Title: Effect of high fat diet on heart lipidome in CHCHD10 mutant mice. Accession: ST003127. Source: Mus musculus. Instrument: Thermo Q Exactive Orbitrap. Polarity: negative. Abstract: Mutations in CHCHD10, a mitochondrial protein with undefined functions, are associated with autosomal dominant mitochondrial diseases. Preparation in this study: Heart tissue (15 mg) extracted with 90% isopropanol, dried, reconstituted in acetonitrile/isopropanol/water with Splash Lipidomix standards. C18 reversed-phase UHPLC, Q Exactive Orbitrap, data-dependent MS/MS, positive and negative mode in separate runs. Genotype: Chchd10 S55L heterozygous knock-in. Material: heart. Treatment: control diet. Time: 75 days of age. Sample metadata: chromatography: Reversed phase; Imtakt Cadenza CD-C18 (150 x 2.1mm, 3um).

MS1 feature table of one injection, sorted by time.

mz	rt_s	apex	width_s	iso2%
227.003	1366	5.3e4	9	-
1039.795	1367	3.1e5	9	35
690.005	1367	2.5e5	128	-
1371.933	1367	1.4e5	9	-
974.821	1367	9.6e4	6	-
1013.779	1368	2.0e5	7	31
652.625	1368	1.5e5	8	-
678.640	1368	1.4e5	10	-
1550.002	1368	1.0e5	22	-
857.473	1368	7.8e4	10	-
1401.960	1368	6.2e4	5	-
1548.893	1369	7.4e4	24	-
362.498	1370	2.3e5	11	-
1449.736	1370	2.1e5	9	-
294.179	1370	1.1e5	101	-
1450.275	1370	1.0e5	14	-
1449.684	1370	1.0e5	9	-
711.479	1370	8.8e4	7	-
1452.400	1370	7.2e4	12	-
1534.944	1370	6.4e4	6	-
1482.990	1370	5.5e4	11	-
362.749	1371	2.1e5	12	-
689.006	1371	1.4e5	119	-
1487.932	1371	1.2e5	11	57
461.294	1371	7.7e4	7	-
362.623	1371	6.1e4	9	-
1451.227	1373	2.0e5	7	-
473.282	1373	1.9e5	32	-
1455.981	1373	1.7e5	9	-
479.161	1373	5.2e4	11	-
293.176	1374	4.6e5	158	-
801.807	1374	1.7e5	11	-
581.526	1374	1.3e5	37	-
453.287	1374	1.3e5	72	-
481.332	1374	1.1e5	15	-
221.155	1374	1.1e5	159	-
407.282	1374	9.2e4	62	-
917.892	1374	9.0e4	9	-
459.327	1374	9.0e4	25	-
1481.981	1374	8.1e4	12	-
1451.392	1374	7.5e4	11	-
1477.436	1374	5.4e4	11	-
1428.978	1374	5.1e4	8	-
833.474	1375	2.0e5	23	-
737.996	1375	1.4e5	12	-
802.810	1375	1.4e5	8	-
698.655	1375	6.6e4	5	-
481.162	1375	6.1e4	42	-
821.565	1375	6.0e4	14	33
299.259	1375	5.8e4	84	-
1437.980	1376	5.6e5	11	-
1411.963	1376	1.4e5	12	-
725.642	1376	1.2e5	8	-
740.677	1376	1.0e5	9	-
1475.798	1376	9.6e4	9	-
1534.957	1376	8.6e4	7	-
1449.519	1376	6.2e4	11	-
694.995	1377	5.9e5	314	-
1527.011	1377	4.2e5	21	38
632.938	1377	7.3e4	64	24
1431.972	1377	7.3e4	13	-
1539.950	1377	5.3e4	13	-
707.049	1377	5.1e4	13	-
1463.995	1378	5.4e5	12	-
1490.017	1378	6.6e4	9	-
1065.996	1378	6.1e4	90	-
1373.950	1380	2.3e5	11	-
1433.987	1381	1.7e5	15	-
696.992	1381	9.5e4	102	-
1407.971	1382	2.7e5	9	-
1489.942	1382	7.1e4	14	-
873.865	1382	5.7e4	7	-
1452.290	1382	5.7e4	9	-
767.543	1382	5.7e4	15	-
1491.021	1382	5.6e4	7	-
725.996	1383	2.0e5	9	-
1198.878	1383	2.0e5	9	38
1457.986	1383	1.9e5	16	-
1374.953	1383	1.6e5	12	-
363.002	1383	1.2e5	12	-
363.253	1383	1.1e5	11	-
1451.749	1383	9.8e4	14	-
834.478	1383	9.3e4	22	-
1224.893	1383	9.2e4	11	47
1452.754	1383	7.8e4	9	-
726.498	1383	7.7e4	11	-
1551.911	1383	6.1e4	9	-
1121.218	1383	5.3e4	6	-
1453.455	1383	5.1e4	9	-
1484.000	1384	2.0e5	11	-
1452.846	1384	1.5e5	11	-
738.502	1384	6.5e4	8	-
1479.205	1384	5.0e4	8	-
794.622	1385	2.1e5	14	18
1536.970	1387	7.7e4	55	-
784.704	1387	6.3e4	6	-
591.609	1387	5.3e4	16	-
754.694	1387	5.1e4	11	-
1466.005	1388	4.8e5	6	-
1439.997	1388	3.0e5	16	-
1460.001	1388	1.9e5	16	-
722.667	1388	1.7e5	9	-
1413.983	1388	1.4e5	13	-
1530.038	1388	9.7e4	21	-
959.938	1389	5.5e4	7	-
1409.987	1390	2.1e5	13	-
1100.826	1390	8.9e4	11	30
1492.035	1390	5.1e4	13	-
843.854	1391	1.4e5	12	20
680.656	1391	5.0e4	11	-
1375.964	1392	2.6e5	12	38
1436.003	1392	2.5e5	14	-
1531.040	1394	5.3e4	20	-
1486.013	1395	1.5e5	20	57
1462.015	1395	1.1e5	18	-
1506.037	1396	3.7e5	23	-
380.272	1396	1.3e5	285	-
1076.828	1396	1.2e5	11	-
1412.000	1396	1.2e5	19	-
768.709	1396	9.3e4	11	-
724.683	1396	6.7e4	10	-
1538.986	1396	6.5e4	39	-
915.913	1396	5.8e4	7	-
1226.911	1397	1.1e5	10	44
632.887	1397	9.0e4	73	-
1465.971	1398	3.5e5	276	-
1442.012	1398	2.0e5	14	43
1469.032	1398	1.2e5	13	-
1415.997	1398	1.1e5	12	-
1463.021	1398	8.3e4	19	-
1052.828	1400	1.2e5	10	-
635.883	1400	9.8e4	67	-
742.541	1400	5.0e4	140	-
602.892	1401	1.1e5	98	36
881.478	1401	8.5e4	8	-
601.896	1401	5.3e4	82	-
1438.016	1402	1.5e5	19	-
633.886	1403	1.0e5	70	-
265.148	1404	1.3e5	142	-
885.902	1404	8.4e4	12	29
1464.028	1404	7.5e4	8	-
636.880	1404	6.8e4	65	-
1378.985	1404	5.6e4	14	-
298.157	1404	5.1e4	257	-
1483.043	1406	4.1e5	26	-
600.897	1406	5.1e4	73	-
782.725	1407	5.0e4	11	-
1484.055	1409	1.9e5	27	-
1418.014	1409	9.7e4	12	42
1508.054	1410	1.2e5	28	-
1445.032	1410	5.4e4	13	-
1054.843	1412	6.9e4	11	-
796.742	1413	6.1e4	10	-
752.715	1414	5.7e4	8	-
1433.028	1415	3.0e5	23	11
862.686	1415	1.4e5	12	24
340.204	1415	1.2e5	276	-
848.773	1416	5.4e4	11	-
1459.048	1418	4.8e5	13	-
927.950	1418	7.0e4	12	26
1485.063	1420	1.2e5	21	-
909.510	1420	5.9e4	8	-
1461.064	1430	1.5e5	13	15
876.805	1435	5.5e4	11	-
902.820	1435	5.4e4	11	-
1486.166	1450	1.0e5	12	-
930.852	1450	7.6e4	11	-
904.836	1451	5.5e4	10	27
736.046	1453	5.5e4	34	-
932.868	1468	5.4e4	10	28
1466.974	1472	1.0e5	270	-
377.273	1490	7.8e4	206	-
885.552	1500	1.1e5	5	-
802.562	1500	7.3e4	5	-
746.516	1500	6.3e4	5	-
878.594	1500	6.1e4	10	28
493.113	1520	5.6e4	131	-
494.107	1524	2.4e5	144	47
492.110	1524	2.1e5	148	-
396.147	1524	1.4e5	212	-
271.055	1524	1.2e5	207	-
735.045	1524	1.1e5	240	-
424.179	1524	9.3e4	212	-
255.823	1524	6.4e4	110	-
257.820	1524	6.1e4	121	-
734.049	1524	5.1e4	224	-
410.163	1531	1.2e5	216	-
1190.065	1533	1.2e5	7	40
1258.128	1554	2.7e5	10	51
1326.190	1575	8.5e4	9	58
393.173	1608	8.5e4	154	-
379.157	1612	8.7e4	188	-
407.188	1623	6.2e4	169	-
790.542	1629	1.3e5	5	-
830.594	1629	1.1e5	5	-
854.594	1629	7.7e4	6	-
746.516	1629	5.5e4	6	-
804.578	1629	5.4e4	6	-
316.910	1637	5.2e4	16	-
299.920	1639	6.6e4	19	-
269.044	1639	5.4e4	182	-
341.110	1641	5.0e4	14	-
254.065	1642	1.0e5	185	-
387.115	1642	6.0e4	14	-
390.040	1642	5.2e4	11	-
322.053	1642	5.0e4	106	-
469.914	1643	2.1e5	10	-
333.939	1643	1.3e5	12	-
435.895	1643	9.2e4	11	-
367.907	1643	7.7e4	17	-
265.951	1643	7.6e4	11	-
306.920	1643	7.2e4	11	-
458.028	1643	7.1e4	9	-
526.016	1643	6.8e4	9	-
571.870	1643	6.4e4	9	-
594.003	1643	6.1e4	9	-
595.861	1643	5.8e4	7	-
729.979	1643	5.8e4	7	-
622.880	1643	5.7e4	6	-
527.873	1643	5.2e4	6	-
554.892	1643	5.0e4	7	-
605.891	1644	2.6e5	9	-
537.902	1644	2.5e5	9	-
832.609	1644	2.3e5	5	-
766.541	1644	2.3e5	5	23
673.878	1644	2.0e5	9	-
249.979	1644	1.9e5	7	-
1448.971	1644	1.9e5	7	-
741.865	1644	1.7e5	6	-
578.870	1644	1.6e5	9	-
401.926	1644	1.4e5	10	-
510.882	1644	1.3e5	9	-
646.859	1644	1.3e5	7	-
809.852	1644	1.3e5	6	-
714.845	1644	1.1e5	7	-
507.877	1644	1.1e5	6	-
877.840	1644	9.9e4	6	-
782.834	1644	9.4e4	9	-
854.594	1644	9.2e4	5	-
503.883	1644	8.7e4	9	-
792.556	1644	8.2e4	6	-
442.895	1644	7.3e4	10	-
706.941	1644	7.3e4	63	37
834.531	1644	6.4e4	6	-
661.991	1644	6.1e4	9	-
1471.963	1644	5.9e4	9	-
374.907	1644	5.8e4	11	-
580.867	1644	5.8e4	9	-
1475.995	1644	5.5e4	7	-
797.966	1644	5.3e4	6	-
724.874	1646	5.7e5	7	6
792.862	1646	4.1e5	6	-
860.850	1646	2.6e5	7	-
830.594	1646	2.3e5	5	-
876.824	1646	2.2e5	6	-
235.926	1646	2.2e5	6	-
790.541	1646	1.8e5	5	-
928.838	1646	1.8e5	5	-
742.541	1646	1.4e5	5	-
439.889	1646	1.2e5	6	-
1012.800	1646	9.5e4	6	-
996.826	1646	8.9e4	6	-
757.839	1646	8.3e4	9	-
371.902	1646	7.7e4	5	-
643.852	1646	7.6e4	6	-
575.864	1646	7.5e4	6	-
689.852	1646	7.4e4	10	-
850.822	1646	7.1e4	10	30
885.552	1646	7.1e4	9	-
825.826	1646	6.8e4	7	-
446.907	1646	6.0e4	9	-
718.856	1646	5.9e4	5	-
1064.813	1646	5.9e4	5	-
918.811	1646	5.8e4	9	-
711.839	1646	5.7e4	5	-
1080.787	1646	5.7e4	6	-
961.801	1646	5.4e4	6	-
685.841	1646	5.2e4	7	-
248.961	1647	6.3e5	10	-
604.873	1647	5.4e5	7	-
536.885	1647	4.3e5	9	-
672.861	1647	4.3e5	7	-
740.848	1647	3.7e5	7	-
808.836	1647	2.7e5	6	-
468.898	1647	2.7e5	9	-
400.910	1647	1.4e5	10	-
944.811	1647	1.3e5	6	-
688.835	1647	1.3e5	6	-
620.847	1647	1.2e5	7	-
756.822	1647	1.2e5	6	-
514.894	1647	1.0e5	6	-
582.882	1647	9.3e4	6	-
553.876	1647	8.8e4	10	-
621.864	1647	8.6e4	12	-
824.810	1647	8.3e4	5	-
892.800	1647	7.1e4	7	-
650.869	1647	6.9e4	6	-
798.813	1647	6.3e4	10	-
730.822	1647	6.3e4	5	-
866.801	1647	6.3e4	10	-
396.892	1647	5.9e4	12	-
378.919	1647	5.9e4	10	-
934.790	1647	5.8e4	10	-
960.787	1647	5.4e4	6	-
549.866	1647	5.1e4	9	-
332.923	1648	9.0e4	11	-
552.860	1648	7.6e4	10	-
624.870	1648	7.2e4	9	-
698.875	1648	6.1e4	11	-
766.862	1648	5.8e4	11	-
834.850	1648	5.8e4	10	-
692.857	1648	5.4e4	9	-
662.837	1648	5.3e4	7	-
556.882	1649	5.0e4	11	-
526.870	1651	6.5e4	10	-
458.881	1651	6.4e4	10	-
594.858	1651	5.6e4	7	-
254.918	1652	5.7e4	12	-
830.595	1653	1.2e5	7	-
322.905	1653	5.6e4	14	-
854.595	1654	1.1e5	5	24
790.542	1654	1.1e5	7	-
804.579	1654	8.4e4	5	-
354.062	1664	7.7e4	25	-
346.057	1666	6.1e4	39	-
414.891	1727	5.5e4	63	-
242.944	1729	6.1e4	87	-
304.915	1734	2.4e5	61	-
434.873	1736	5.0e4	53	-
372.902	1738	5.2e4	63	-
476.861	1738	5.0e4	53	-
